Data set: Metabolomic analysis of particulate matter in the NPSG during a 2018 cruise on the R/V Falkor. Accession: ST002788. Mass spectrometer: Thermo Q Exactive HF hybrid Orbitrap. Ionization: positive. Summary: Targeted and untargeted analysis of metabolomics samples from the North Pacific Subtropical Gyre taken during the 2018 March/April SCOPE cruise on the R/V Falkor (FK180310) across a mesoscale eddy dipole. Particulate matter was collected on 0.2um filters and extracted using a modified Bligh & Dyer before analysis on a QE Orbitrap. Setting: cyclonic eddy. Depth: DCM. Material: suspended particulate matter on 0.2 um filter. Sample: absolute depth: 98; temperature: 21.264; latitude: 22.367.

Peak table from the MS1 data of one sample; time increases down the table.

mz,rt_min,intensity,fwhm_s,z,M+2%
335.189,17.35,2.9e4,6,-,-
356.280,17.35,2.7e4,11,-,-
279.159,17.40,2.9e4,12,-,-
101.071,17.43,2.5e5,4,-,-
89.072,17.43,2.1e5,4,-,-
103.087,17.43,2.1e5,4,-,-
115.087,17.43,2.1e5,4,-,-
126.103,17.43,1.9e5,5,-,-
73.077,17.43,1.8e5,7,-,-
127.087,17.43,1.5e5,4,-,-
131.082,17.43,1.2e5,9,-,-
102.067,17.43,1.2e5,5,-,-
62.983,17.43,1.2e5,4,-,-
140.082,17.43,1.1e5,5,-,-
100.113,17.43,9.7e4,391,-,-
117.103,17.43,8.0e4,7,-,-
122.072,17.43,7.9e4,33,-,-
130.967,17.43,7.3e4,89,-,-
103.051,17.43,6.8e4,11,-,-
105.066,17.43,6.1e4,7,-,-
138.066,17.43,5.3e4,7,-,-
166.098,17.43,5.1e4,167,-,-
84.045,17.43,4.3e4,32,-,-
88.051,17.43,4.0e4,18,-,-
224.128,17.43,3.7e4,9,-,-
83.086,17.43,3.6e4,19,-,-
236.149,17.43,3.6e4,83,-,-
89.108,17.43,3.4e4,9,-,-
253.180,17.43,3.0e4,56,-,-
132.066,17.43,2.8e4,8,-,-
214.144,17.43,2.8e4,10,-,-
257.933,17.46,5.5e4,21,-,-
153.128,17.46,3.4e4,137,-,-
168.044,17.52,8.0e4,362,-,-
318.155,17.52,2.9e4,8,-,-
149.133,17.52,2.9e4,25,-,-
143.055,17.54,3.8e4,218,-,-
259.118,17.56,3.0e4,9,-,-
304.212,17.56,2.8e4,12,-,-
182.078,17.56,2.8e4,17,-,-
374.218,17.56,2.7e4,19,-,-
165.064,17.57,3.3e4,95,-,-
325.202,17.57,2.8e4,8,-,-
132.966,17.59,4.7e4,164,-,-
167.068,17.68,3.7e4,33,-,-
112.087,17.68,2.9e4,15,-,-
140.997,17.73,5.9e4,177,-,-
145.935,17.73,4.7e4,266,-,-
142.002,17.73,2.9e4,74,-,-
141.006,17.73,2.9e4,18,-,-
158.015,17.74,1.5e5,275,-,-
143.030,17.74,7.8e4,158,-,-
238.988,17.74,6.9e4,173,-,-
98.097,17.74,3.4e4,138,-,-
390.213,17.74,3.0e4,12,-,-
131.082,17.74,3.0e4,12,-,-
182.024,17.76,1.0e5,187,-,-
228.131,17.76,2.8e4,21,-,-
356.280,17.77,3.2e4,19,-,-
184.181,17.77,3.0e4,16,-,-
294.155,17.77,2.9e4,6,-,-
182.078,17.77,2.8e4,24,-,-
287.149,17.77,2.7e4,22,-,-
136.105,17.81,3.0e4,10,-,-
117.091,17.81,3.0e4,75,-,-
102.022,17.82,2.0e5,341,-,-
171.960,17.82,5.0e4,239,-,-
313.165,17.82,3.6e4,10,-,-
360.238,17.82,3.0e4,16,-,-
366.213,17.85,2.9e4,37,-,-
115.095,17.85,2.9e4,62,-,-
176.026,17.85,2.8e4,6,-,-
132.066,17.85,2.8e4,9,-,-
83.086,17.85,2.8e4,21,-,-
190.957,17.87,5.1e4,202,-,-
406.244,17.90,3.3e4,18,-,-
149.133,17.90,3.0e4,14,-,-
227.212,17.90,2.8e4,40,-,-
88.051,17.90,2.8e4,7,-,-
167.068,17.91,4.0e4,32,-,-
224.128,17.91,2.9e4,44,-,-
311.186,17.93,2.9e4,59,-,-
316.212,17.95,3.3e4,79,-,-
157.980,17.96,5.0e4,238,-,-
125.020,17.96,3.9e4,151,-,-
411.990,17.96,3.5e4,61,-,-
128.020,17.96,3.5e4,153,-,-
308.207,17.96,2.9e4,7,-,-
360.202,17.96,2.8e4,5,-,-
246.134,17.99,3.1e4,51,-,-
231.123,17.99,3.1e4,71,-,-
212.939,18.02,4.8e4,170,-,-
101.028,18.02,3.4e4,15,-,-
315.181,18.02,3.1e4,35,-,-
83.537,18.04,2.8e4,7,-,-
253.965,18.07,7.3e4,174,-,-
130.933,18.07,5.6e4,139,-,-
209.154,18.07,3.5e4,95,-,-
313.165,18.07,2.8e4,21,-,-
75.101,18.10,3.4e4,148,-,-
309.041,18.12,1.3e5,91,-,-
239.985,18.12,7.8e4,158,-,-
367.094,18.13,1.5e5,66,-,-
83.015,18.13,1.5e5,358,-,-
173.993,18.13,6.9e4,217,-,-
154.948,18.13,6.8e4,160,-,-
223.987,18.13,6.1e4,173,-,-
114.956,18.13,5.3e4,217,-,-
159.016,18.13,3.6e4,190,-,-
299.149,18.13,2.9e4,51,-,-
141.006,18.13,2.8e4,20,-,-
179.997,18.16,4.4e4,224,-,-
91.030,18.19,3.1e4,28,-,-
237.988,18.21,1.6e5,210,-,-
216.123,18.23,3.2e4,18,-,-
290.269,18.23,3.1e4,121,-,-
178.123,18.24,2.9e4,55,-,-
120.033,18.26,3.5e4,125,-,-
251.128,18.26,3.3e4,39,-,-
341.196,18.26,3.1e4,53,-,-
101.026,18.29,1.7e5,340,-,-
303.959,18.30,4.5e4,124,-,-
237.954,18.30,3.9e4,102,-,-
279.159,18.32,3.4e4,73,-,-
101.028,18.32,3.2e4,7,-,-
292.139,18.32,2.8e4,21,-,-
264.181,18.32,2.7e4,16,-,-
84.012,18.38,1.7e5,361,-,-
198.149,18.38,3.1e4,9,-,-
244.191,18.41,3.0e4,13,-,-
251.128,18.41,3.0e4,56,-,-
221.024,18.43,6.6e4,200,-,-
105.066,18.43,3.2e4,33,-,-
222.149,18.43,2.9e4,8,-,-
228.233,18.43,2.8e4,59,-,-
195.975,18.44,1.1e5,202,-,-
136.105,18.44,3.2e4,15,-,-
315.181,18.44,2.7e4,13,-,-
308.207,18.46,2.8e4,21,-,-
102.128,18.47,3.2e4,79,-,-
203.092,18.52,2.9e4,7,-,-
119.036,18.57,2.9e4,37,-,-
117.103,18.57,2.9e4,15,-,-
210.113,18.57,2.8e4,7,-,-
83.537,18.58,3.1e4,23,-,-
236.954,18.60,9.3e4,140,-,-
153.033,18.60,4.6e4,321,-,-
345.916,18.60,3.5e4,99,-,-
229.107,18.60,3.1e4,29,-,-
297.170,18.60,2.8e4,12,-,-
152.036,18.61,4.2e4,187,-,-
241.155,18.63,2.9e4,15,-,-
191.107,18.63,2.8e4,28,-,-
142.123,18.64,2.9e4,20,-,-
184.105,18.64,2.9e4,17,-,-
182.078,18.66,2.9e4,36,-,-
138.028,18.68,3.8e4,88,-,-
311.186,18.68,2.9e4,15,-,-
220.118,18.68,2.9e4,63,-,-
238.951,18.69,4.2e4,94,-,-
382.244,18.69,3.1e4,36,-,-
219.990,18.71,1.2e5,102,-,-
239.965,18.72,3.5e4,142,-,-
350.181,18.72,3.1e4,39,-,-
98.991,18.72,2.9e4,26,-,-
236.150,18.72,2.8e4,10,-,-
192.062,18.75,3.8e4,91,-,-
244.191,18.75,3.3e4,17,-,-
98.995,18.78,5.5e4,340,-,-
406.244,18.80,3.4e4,18,-,-
178.123,18.86,2.9e4,25,-,-
182.078,18.88,3.1e4,48,-,-
316.176,18.88,2.9e4,46,-,-
101.985,18.89,5.7e4,340,-,-
83.537,18.89,3.2e4,7,-,-
288.925,18.89,3.1e4,53,-,-
225.149,18.89,2.8e4,17,-,-
210.113,18.94,2.8e4,14,-,-
178.963,18.96,5.5e4,95,-,-
328.905,18.96,3.1e4,62,-,-
302.925,18.97,7.6e4,82,-,-
95.050,18.97,7.3e4,48,-,-
167.071,18.97,4.9e4,74,-,-
222.953,19.03,6.6e4,92,-,-
304.923,19.03,3.6e4,57,-,-
101.072,19.05,2.1e5,4,-,-
89.072,19.05,2.0e5,4,-,-
103.087,19.05,1.9e5,4,-,-
94.546,19.05,1.4e5,5,-,-
126.103,19.05,1.1e5,6,-,-
128.082,19.05,8.2e4,7,-,-
112.087,19.05,7.5e4,5,-,-
117.103,19.05,6.6e4,4,-,-
105.066,19.05,6.5e4,7,-,-
100.040,19.05,5.6e4,14,-,-
84.045,19.05,2.8e4,11,-,-
114.055,19.05,2.8e4,14,-,-
136.105,19.08,2.9e4,18,-,-
125.987,19.10,3.7e4,134,-,-
207.138,19.13,2.8e4,12,-,-
